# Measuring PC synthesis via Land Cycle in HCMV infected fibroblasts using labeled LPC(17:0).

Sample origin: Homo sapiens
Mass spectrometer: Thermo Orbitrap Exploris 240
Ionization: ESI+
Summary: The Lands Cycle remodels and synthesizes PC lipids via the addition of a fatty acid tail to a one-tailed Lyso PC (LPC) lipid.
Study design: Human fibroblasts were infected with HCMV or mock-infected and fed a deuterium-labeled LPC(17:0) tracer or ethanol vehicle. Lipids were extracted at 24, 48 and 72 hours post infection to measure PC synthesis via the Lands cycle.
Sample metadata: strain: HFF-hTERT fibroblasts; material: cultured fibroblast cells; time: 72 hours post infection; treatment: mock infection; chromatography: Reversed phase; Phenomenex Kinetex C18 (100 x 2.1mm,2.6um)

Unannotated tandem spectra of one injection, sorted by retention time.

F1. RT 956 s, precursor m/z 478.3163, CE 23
mzs = [120.9950,296.8828,348.2823,366.7995,310.6754,193.0248,73.0025,107.1144]
intensities = [100,100,99,97,96,89,87,85]

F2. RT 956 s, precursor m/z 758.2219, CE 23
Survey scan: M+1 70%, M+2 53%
mzs = [299.0617,429.0888,503.1074,355.0704,415.0370,281.0510,359.0285,221.0844,239.0953,149.0449]
intensities = [100,77,60,46,44,38,36,21,17,12]

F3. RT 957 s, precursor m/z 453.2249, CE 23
mzs = [453.2244,155.1432,99.0802,127.1116,112.8699,81.0699,181.8058,289.7991,307.9284,183.1743]
intensities = [100,5,4,3,3,3,3,3,3,3]

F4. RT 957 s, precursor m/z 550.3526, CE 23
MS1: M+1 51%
mzs = [202.0904,195.8979,119.0620,467.9759,144.9423,122.8950,196.9028,103.1079]
intensities = [100,75,75,71,71,68,68,64]

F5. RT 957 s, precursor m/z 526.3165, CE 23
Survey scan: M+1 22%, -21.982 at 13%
mzs = [441.2242,327.2013,107.9669,133.0858,76.0132,72.9462,74.9399,354.6635]
intensities = [100,36,18,17,13,12,12,12]

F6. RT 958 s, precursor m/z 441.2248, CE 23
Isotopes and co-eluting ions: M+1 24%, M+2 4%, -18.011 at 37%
mzs = [441.2244,441.2911,441.1909]
intensities = [100,8,5]

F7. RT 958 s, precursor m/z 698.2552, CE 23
mzs = [102.1277,295.1035,239.0953,369.1224,509.4553,425.3651,537.4875,221.0844,225.0430,481.4233]
intensities = [100,56,41,37,34,25,21,17,16,12]

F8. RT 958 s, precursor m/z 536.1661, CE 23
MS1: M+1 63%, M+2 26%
mzs = [299.0609,415.0348,281.0519,503.1068,112.1297,66.0936,66.0357,346.9568,513.6929,386.2176]
intensities = [100,33,31,30,21,20,20,20,19,19]

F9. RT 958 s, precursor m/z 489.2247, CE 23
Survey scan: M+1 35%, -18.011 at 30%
mzs = [489.2248,433.2485,377.1883,52.9611,56.0328]
intensities = [100,2,1,1,1]

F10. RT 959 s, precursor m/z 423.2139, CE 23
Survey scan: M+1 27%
mzs = [423.2141,133.0857,333.1709,64.9728,361.8762,388.7778]
intensities = [100,1,1,1,1,1]

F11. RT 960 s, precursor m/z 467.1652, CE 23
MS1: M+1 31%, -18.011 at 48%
mzs = [89.0598,399.1766,133.0860,62.0813,382.1710,85.1014,111.0682,365.8857,127.1584,58.9724]
intensities = [100,90,72,62,62,59,55,52,51,51]

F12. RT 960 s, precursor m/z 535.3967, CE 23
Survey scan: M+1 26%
mzs = [535.3965,299.0616,281.0522,435.1018,312.9106,405.3362,301.3235,95.9788,133.9627,71.9897]
intensities = [100,3,2,1,1,1,1,1,1,1]
